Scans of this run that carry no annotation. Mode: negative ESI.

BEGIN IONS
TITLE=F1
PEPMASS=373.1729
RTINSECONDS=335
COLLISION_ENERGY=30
59.0145 91
198.9542 100
END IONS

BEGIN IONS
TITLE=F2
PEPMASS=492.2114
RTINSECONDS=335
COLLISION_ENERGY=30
243.0809 9
343.1225 22
343.1356 54
360.1533 100
END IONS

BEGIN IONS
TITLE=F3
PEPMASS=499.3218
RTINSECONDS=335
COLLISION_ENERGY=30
130.0871 3
145.0971 3
499.3190 100
END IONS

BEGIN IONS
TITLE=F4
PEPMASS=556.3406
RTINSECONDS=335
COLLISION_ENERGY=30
556.3189 46
556.3401 100
556.3630 11
END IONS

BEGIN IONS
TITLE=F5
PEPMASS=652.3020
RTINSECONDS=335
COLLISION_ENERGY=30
88.0423 15
528.7283 56
608.2752 100
END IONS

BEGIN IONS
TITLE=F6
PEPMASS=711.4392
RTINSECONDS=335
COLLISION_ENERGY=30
693.4105 7
711.4382 100
END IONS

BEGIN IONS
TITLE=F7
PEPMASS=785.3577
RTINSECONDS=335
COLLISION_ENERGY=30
726.3333 100
732.3069 63
741.3384 38
763.3680 51
785.3463 78
END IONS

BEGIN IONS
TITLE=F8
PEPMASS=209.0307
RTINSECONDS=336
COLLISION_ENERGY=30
61.9870 100
END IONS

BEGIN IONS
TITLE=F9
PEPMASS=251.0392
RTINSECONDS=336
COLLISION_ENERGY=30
65.9995 100
END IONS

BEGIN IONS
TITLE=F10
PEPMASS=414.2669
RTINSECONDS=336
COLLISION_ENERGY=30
130.0855 59
145.0968 94
153.0651 32
370.2742 100
END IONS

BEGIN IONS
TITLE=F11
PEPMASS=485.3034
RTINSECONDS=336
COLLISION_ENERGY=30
130.0609 2
145.0939 1
145.1017 3
228.1716 15
229.1687 3
342.2486 1
441.3045 3
485.3053 100
END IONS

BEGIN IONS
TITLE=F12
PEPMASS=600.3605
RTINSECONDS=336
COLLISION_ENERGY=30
471.2776 4
515.3250 7
556.3077 18
556.3491 2
570.3417 10
600.3638 100
END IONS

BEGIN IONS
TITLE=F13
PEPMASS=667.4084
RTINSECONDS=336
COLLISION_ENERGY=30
667.2775 5
667.3293 11
667.3645 3
667.4101 100
667.4489 27
END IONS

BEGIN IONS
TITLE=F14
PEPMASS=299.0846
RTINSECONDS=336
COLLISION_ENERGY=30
59.0122 2
88.0399 100
130.0610 7
153.0634 4
198.9434 1
201.0221 2
END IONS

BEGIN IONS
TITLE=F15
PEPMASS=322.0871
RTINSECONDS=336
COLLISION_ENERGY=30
88.0396 100
130.0640 12
END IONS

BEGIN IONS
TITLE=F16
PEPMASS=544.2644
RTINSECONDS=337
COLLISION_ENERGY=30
500.2450 100
500.3268 15
515.3072 82
515.3316 8
544.2587 72
END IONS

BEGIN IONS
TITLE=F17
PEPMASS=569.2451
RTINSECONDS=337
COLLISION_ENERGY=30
569.2141 4
569.2486 100
569.3069 8
569.3397 2
END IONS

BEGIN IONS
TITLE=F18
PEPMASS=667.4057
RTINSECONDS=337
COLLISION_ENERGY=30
667.4051 100
667.4526 5
END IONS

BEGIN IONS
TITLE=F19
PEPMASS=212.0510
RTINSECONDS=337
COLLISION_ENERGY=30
88.0396 100
168.0025 11
168.0188 11
END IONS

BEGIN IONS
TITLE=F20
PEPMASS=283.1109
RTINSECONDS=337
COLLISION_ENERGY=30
41.0151 1
59.0132 3
88.0408 100
100.9729 2
130.0607 11
152.0408 1
197.0370 2
248.9910 2
END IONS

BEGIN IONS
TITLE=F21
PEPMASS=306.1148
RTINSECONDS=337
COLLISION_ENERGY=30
112.0475 49
171.1079 100
END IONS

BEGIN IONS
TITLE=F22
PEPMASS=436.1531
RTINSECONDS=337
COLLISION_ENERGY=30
88.0387 100
130.0616 33
END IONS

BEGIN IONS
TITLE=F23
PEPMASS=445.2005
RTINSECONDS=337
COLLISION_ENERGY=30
215.1104 43
401.1842 59
415.2180 100
END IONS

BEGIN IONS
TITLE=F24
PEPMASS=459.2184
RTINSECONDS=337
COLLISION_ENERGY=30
429.1978 99
441.2001 100
END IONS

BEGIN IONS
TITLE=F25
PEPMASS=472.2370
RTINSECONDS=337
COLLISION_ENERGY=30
128.0362 9
257.1567 39
309.1565 28
428.2753 100
442.2501 34
END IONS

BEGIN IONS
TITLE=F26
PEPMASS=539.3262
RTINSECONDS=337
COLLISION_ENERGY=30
539.3307 100
539.3597 38
END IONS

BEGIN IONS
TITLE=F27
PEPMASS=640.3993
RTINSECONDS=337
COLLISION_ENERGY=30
610.3832 83
640.3923 100
END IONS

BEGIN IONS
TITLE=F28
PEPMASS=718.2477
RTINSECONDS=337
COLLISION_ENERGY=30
130.0627 13
587.1729 100
587.2242 3
END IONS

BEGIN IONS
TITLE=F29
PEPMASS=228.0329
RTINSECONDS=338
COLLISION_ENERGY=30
88.0419 100
88.0496 46
END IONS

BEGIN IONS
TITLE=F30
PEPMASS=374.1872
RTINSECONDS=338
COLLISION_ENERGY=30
61.9906 58
128.0371 52
145.0504 11
167.0435 12
330.1454 100
END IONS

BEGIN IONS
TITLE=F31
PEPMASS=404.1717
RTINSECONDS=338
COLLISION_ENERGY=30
61.9890 12
130.0624 31
152.0287 25
170.0541 26
316.1219 40
330.1305 46
360.1472 100
END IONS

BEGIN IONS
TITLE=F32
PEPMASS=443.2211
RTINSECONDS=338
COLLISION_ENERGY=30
443.2233 100
443.2453 18
END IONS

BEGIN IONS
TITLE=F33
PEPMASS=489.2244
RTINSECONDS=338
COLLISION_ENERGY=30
231.1093 16
383.2188 20
429.2110 64
445.1958 66
459.2089 89
459.2202 100
END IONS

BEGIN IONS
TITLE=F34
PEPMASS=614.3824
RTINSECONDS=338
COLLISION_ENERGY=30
570.3578 100
614.3893 87
END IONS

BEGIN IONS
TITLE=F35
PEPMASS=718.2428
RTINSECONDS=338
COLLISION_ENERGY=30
88.0411 22
130.0612 13
587.1530 29
587.1794 100
587.2150 38
END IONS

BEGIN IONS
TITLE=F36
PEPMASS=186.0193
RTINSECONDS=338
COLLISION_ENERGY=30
41.0168 100
88.0378 49
END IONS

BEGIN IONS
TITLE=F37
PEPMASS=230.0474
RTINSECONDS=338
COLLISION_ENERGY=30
41.0146 11
88.0400 100
END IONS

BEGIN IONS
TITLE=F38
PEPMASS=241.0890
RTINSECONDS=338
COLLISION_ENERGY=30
59.0163 100
98.9966 65
END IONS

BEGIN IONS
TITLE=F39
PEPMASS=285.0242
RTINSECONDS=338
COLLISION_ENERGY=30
80.9643 34
134.9788 49
164.9841 54
225.0088 38
285.0261 100
END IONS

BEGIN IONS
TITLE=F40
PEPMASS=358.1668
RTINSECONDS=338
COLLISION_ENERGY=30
88.0424 77
230.1130 100
END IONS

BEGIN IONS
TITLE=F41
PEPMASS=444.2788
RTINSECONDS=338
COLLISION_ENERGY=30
145.0888 23
370.1570 12
414.2771 64
426.2754 26
444.2761 100
END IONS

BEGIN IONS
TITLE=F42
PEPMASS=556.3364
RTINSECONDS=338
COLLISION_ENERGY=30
299.2084 100
512.2537 87
END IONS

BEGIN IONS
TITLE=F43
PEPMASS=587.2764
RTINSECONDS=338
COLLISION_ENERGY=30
149.0433 3
395.1906 11
543.3291 2
557.3329 8
587.2753 100
END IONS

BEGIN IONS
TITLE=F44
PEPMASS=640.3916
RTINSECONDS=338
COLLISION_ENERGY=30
596.3801 2
610.3687 9
610.3863 40
622.4152 7
640.3940 100
END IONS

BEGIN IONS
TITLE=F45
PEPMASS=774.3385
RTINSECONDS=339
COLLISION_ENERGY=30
686.2884 10
756.3188 18
774.3307 36
774.3481 100
END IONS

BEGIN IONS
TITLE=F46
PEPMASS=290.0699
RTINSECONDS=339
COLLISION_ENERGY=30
70.0303 5
223.0434 19
223.2750 28
225.2821 100
225.9091 38
227.2377 38
END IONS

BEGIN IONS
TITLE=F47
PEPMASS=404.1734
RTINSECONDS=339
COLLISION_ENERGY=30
316.1264 33
330.1382 100
360.1519 70
END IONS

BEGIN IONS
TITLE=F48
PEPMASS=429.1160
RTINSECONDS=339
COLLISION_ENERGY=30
59.0157 22
61.9907 45
135.0313 100
146.0968 52
END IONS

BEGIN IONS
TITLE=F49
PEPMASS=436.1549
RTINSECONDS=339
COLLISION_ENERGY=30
130.0620 100
END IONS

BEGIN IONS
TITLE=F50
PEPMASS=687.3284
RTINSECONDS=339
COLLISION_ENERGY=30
283.1009 4
657.3109 12
687.3213 100
END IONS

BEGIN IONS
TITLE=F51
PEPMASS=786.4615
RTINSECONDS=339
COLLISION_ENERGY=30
742.4391 6
786.4716 100
END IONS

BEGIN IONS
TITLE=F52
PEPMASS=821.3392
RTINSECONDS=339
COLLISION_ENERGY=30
821.3223 73
821.3661 100
821.4158 33
821.4448 20
END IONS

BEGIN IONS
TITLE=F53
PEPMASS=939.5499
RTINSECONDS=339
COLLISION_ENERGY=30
939.5516 100
END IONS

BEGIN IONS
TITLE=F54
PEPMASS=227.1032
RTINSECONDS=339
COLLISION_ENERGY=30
121.0288 100
END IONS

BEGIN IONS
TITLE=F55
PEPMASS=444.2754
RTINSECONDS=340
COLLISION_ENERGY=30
145.0978 17
370.2894 44
412.9594 6
414.2640 100
414.2782 35
426.2740 6
444.2785 6
END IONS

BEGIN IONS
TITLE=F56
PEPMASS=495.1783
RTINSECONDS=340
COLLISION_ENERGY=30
465.1716 17
495.1817 100
END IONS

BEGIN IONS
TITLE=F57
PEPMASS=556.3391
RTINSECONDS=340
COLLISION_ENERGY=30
299.2054 2
410.2335 1
512.2624 3
512.3640 2
556.3420 100
END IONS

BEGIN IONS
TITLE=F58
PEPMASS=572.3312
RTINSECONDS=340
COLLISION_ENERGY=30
556.3578 7
572.3378 100
END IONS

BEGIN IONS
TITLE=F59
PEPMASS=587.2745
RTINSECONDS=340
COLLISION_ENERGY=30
543.2545 18
569.3366 4
570.2377 12
587.2739 100
END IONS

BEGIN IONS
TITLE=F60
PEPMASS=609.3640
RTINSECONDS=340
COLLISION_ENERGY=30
176.0386 7
242.1898 8
565.2406 6
565.3456 100
609.3655 43
END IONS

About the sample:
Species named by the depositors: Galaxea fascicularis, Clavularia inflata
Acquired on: ABI Sciex 6600 TripleTOF
Study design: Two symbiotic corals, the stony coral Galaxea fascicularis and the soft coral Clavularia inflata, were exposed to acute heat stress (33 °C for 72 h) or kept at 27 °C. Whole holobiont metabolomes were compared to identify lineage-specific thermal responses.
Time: 72 h
Method: HILIC, negative mode
Material: whole coral holobiont
Treatment: heat stress (33 °C)
Run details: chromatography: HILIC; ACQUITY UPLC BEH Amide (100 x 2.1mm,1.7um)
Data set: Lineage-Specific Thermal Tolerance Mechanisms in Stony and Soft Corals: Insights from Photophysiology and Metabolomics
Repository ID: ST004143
